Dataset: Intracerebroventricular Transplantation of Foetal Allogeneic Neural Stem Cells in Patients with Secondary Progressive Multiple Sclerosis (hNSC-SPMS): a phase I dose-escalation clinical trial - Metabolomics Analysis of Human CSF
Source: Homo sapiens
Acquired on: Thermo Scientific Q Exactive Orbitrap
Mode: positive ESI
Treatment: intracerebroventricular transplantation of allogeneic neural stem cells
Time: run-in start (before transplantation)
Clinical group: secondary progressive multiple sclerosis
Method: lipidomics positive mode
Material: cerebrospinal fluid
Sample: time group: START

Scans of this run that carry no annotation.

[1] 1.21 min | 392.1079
Strong (40-100%): 91.058	302.061
Medium (10-40%): 92.058	93.117	132.167	167.055	224.065	227.041	228.042	238.757	279.852	343.999	361.696

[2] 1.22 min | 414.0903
Strong (40-100%): 414.093
Medium (10-40%): 91.058
Weak (0-10%): 110.127	156.906	375.828

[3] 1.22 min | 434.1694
Strong (40-100%): 62.983	91.058	123.431	132.258	150.501	180.568	186.737
Medium (10-40%): 60.926

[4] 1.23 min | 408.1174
Strong (40-100%): 91.058	359.029
Medium (10-40%): 73.048	342.998	344.976
Weak (0-10%): 52.054	60.993	81.952	295.148	324.986

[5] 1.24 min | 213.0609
Strong (40-100%): 171.014	171.031
Medium (10-40%): 51.165	67.447	70.425	74.759	85.303	92.161	92.568

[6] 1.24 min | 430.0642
Strong (40-100%): 62.015	91.058	112.021	234.136

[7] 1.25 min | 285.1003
Strong (40-100%): 225.043	225.062	227.041
Medium (10-40%): 227.021	229.022
Weak (0-10%): 52.061	180.858	226.043	229.000	261.030

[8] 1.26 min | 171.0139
Strong (40-100%): 72.045	89.072	131.998
Medium (10-40%): 61.057	79.067	79.948	118.064

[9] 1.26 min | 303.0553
Strong (40-100%): 303.059
Medium (10-40%): 51.065	81.032	93.103	122.985

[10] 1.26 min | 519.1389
Strong (40-100%): 299.061	305.295	438.764	490.442

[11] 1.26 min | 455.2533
Strong (40-100%): 59.061	90.975	295.201	448.519

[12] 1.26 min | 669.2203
Strong (40-100%): 50.000	58.030	59.061	59.949	166.836	282.855	305.830	356.876	376.156	492.159	499.720	504.900

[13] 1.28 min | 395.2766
Strong (40-100%): 395.276
Medium (10-40%): 63.947	224.181	278.124	287.334	314.241	379.276

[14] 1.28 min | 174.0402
Strong (40-100%): 53.763	169.035
Medium (10-40%): 62.160	63.119	63.122	83.368	103.519

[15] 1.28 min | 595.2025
Strong (40-100%): 105.855	106.935	117.986	401.393	529.915

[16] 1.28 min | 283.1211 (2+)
Strong (40-100%): 223.064	225.043
Medium (10-40%): 227.022	301.059
Weak (0-10%): 285.028

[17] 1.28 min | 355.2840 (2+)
Strong (40-100%): 91.058	285.010
Medium (10-40%): 73.048
Weak (0-10%): 57.071	69.071	71.086	81.071	83.086	95.086	97.102	109.069	109.102	111.117	123.117	155.143	253.253	268.979	303.021	355.284

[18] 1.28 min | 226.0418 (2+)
Strong (40-100%): 226.043	228.041
Medium (10-40%): 120.020	143.036	161.047
Weak (0-10%): 53.094	65.950	72.219	83.085	92.829	119.019	137.030	138.031	142.035	160.045	162.068	179.075	180.077	230.020

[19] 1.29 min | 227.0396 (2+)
Strong (40-100%): 167.055
Medium (10-40%): 144.033	227.041	229.001	229.037	247.012
Weak (0-10%): 62.982	80.947	121.017	139.027	149.045	162.043	163.064	169.034	181.074	209.102

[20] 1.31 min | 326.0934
Strong (40-100%): 261.032
Medium (10-40%): 72.990	90.046	106.880	182.013	228.250	242.086	320.886

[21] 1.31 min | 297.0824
Strong (40-100%): 283.030
Medium (10-40%): 91.058	225.043	266.999	281.051
Weak (0-10%): 73.048	191.001	248.990	265.022

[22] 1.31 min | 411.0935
Strong (40-100%): 411.094
Weak (0-10%): 62.935	95.914	102.864	104.993	106.984	113.976	140.871	355.732	361.217

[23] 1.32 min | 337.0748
Strong (40-100%): 337.075
Medium (10-40%): 75.006	121.237	174.690	205.378	283.470

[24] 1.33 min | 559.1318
Strong (40-100%): 72.025	374.150	399.837	533.599

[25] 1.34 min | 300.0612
Strong (40-100%): 300.062
Weak (0-10%): 86.942	138.004	169.959	199.983	282.051	284.030	286.027

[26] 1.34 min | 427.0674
Strong (40-100%): 51.907	55.913	56.956	64.032	89.118	102.926	173.188	281.219	281.699

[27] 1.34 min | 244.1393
Strong (40-100%): 119.019	137.030	142.035	161.066	179.076
Medium (10-40%): 160.046
Weak (0-10%): 101.009	155.106	161.041	184.081	202.092

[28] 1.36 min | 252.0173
Strong (40-100%): 167.056	168.056
Medium (10-40%): 53.896	113.962	229.002

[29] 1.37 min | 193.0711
Strong (40-100%): 169.035	169.053
Medium (10-40%): 51.278	51.710	54.229	62.742	67.485	74.620	76.145	180.201

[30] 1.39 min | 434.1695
Strong (40-100%): 53.061	109.956	116.885	175.998

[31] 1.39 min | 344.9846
Strong (40-100%): 104.993	261.031
Medium (10-40%): 85.899	325.175

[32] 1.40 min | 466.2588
Strong (40-100%): 191.107	192.831	222.915	273.167	363.232
Medium (10-40%): 50.897	56.000

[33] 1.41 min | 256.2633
Strong (40-100%): 65.611	67.488	252.351	256.264

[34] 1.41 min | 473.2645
Strong (40-100%): 59.061
Medium (10-40%): 88.926	201.190	232.088

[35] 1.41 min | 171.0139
Strong (40-100%): 59.443	70.213	71.138	75.242	75.246	89.072	92.419

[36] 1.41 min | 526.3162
Strong (40-100%): 52.925	96.906	137.889	142.184	327.020	399.473	459.556	514.791

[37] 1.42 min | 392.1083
Strong (40-100%): 99.980	137.052	150.926	206.844	232.932	235.973	257.236

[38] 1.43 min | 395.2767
Strong (40-100%): 395.276
Medium (10-40%): 50.128	61.704	72.291	74.408	78.644	110.408	134.823	168.049

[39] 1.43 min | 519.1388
Strong (40-100%): 97.991	135.138	299.063
Medium (10-40%): 51.010

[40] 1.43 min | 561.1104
Strong (40-100%): 153.145	217.831	264.829	524.290	561.109

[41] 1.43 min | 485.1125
Strong (40-100%): 60.058	70.983	164.131	224.934	391.900

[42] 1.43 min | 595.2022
Strong (40-100%): 54.931	59.061	165.081	365.092	465.353	571.803

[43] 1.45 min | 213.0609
Strong (40-100%): 54.686	62.617	76.461	152.652	171.015	171.032

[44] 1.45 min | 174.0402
Strong (40-100%): 52.465	59.650	75.428	100.393	128.297	144.583	162.096

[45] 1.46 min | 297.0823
Strong (40-100%): 283.030
Medium (10-40%): 91.058	225.043	266.999	281.051
Weak (0-10%): 73.048	265.020

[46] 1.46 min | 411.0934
Strong (40-100%): 411.094
Weak (0-10%): 76.900	217.870	375.456

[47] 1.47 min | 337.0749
Strong (40-100%): 66.920	233.803	260.094	337.073

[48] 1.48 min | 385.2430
Strong (40-100%): 175.045
Medium (10-40%): 76.001	89.978	104.931	115.003	302.061

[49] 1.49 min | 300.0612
Strong (40-100%): 300.062
Medium (10-40%): 286.029
Weak (0-10%): 91.058	146.987	171.012	269.996	282.054	284.030

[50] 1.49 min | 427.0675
Strong (40-100%): 81.702	103.928	182.737	400.604

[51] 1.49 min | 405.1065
Strong (40-100%): 91.058	107.053
Medium (10-40%): 135.949	194.051	285.008	323.761	371.062

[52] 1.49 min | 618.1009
Strong (40-100%): 202.190	303.110	425.029	428.452	460.954	478.958	534.972

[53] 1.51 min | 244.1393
Strong (40-100%): 119.019	137.030	142.035	161.066	179.076
Medium (10-40%): 160.046
Weak (0-10%): 50.028	76.952	86.929	101.009	118.050	124.024	161.043	175.058	184.082	234.891

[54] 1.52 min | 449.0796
Strong (40-100%): 91.058	344.975
Medium (10-40%): 59.943	61.917	69.986	73.047	93.055	204.079	264.115	270.849	363.025

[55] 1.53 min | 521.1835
Strong (40-100%): 59.061
Weak (0-10%): 53.006	141.154	224.752	267.312	281.201	504.341

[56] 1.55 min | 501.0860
Strong (40-100%): 77.109	90.923	123.134	291.823	395.373

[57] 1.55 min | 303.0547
Strong (40-100%): 303.057
Medium (10-40%): 140.919	225.061	227.040	278.770

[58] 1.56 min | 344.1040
Strong (40-100%): 302.060
Medium (10-40%): 301.059
Weak (0-10%): 67.036	122.984	122.993	286.009

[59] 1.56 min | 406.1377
Strong (40-100%): 52.956	64.970	75.030	232.172	277.332	291.118	309.897

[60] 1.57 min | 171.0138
Strong (40-100%): 88.949	89.072	157.867	171.016
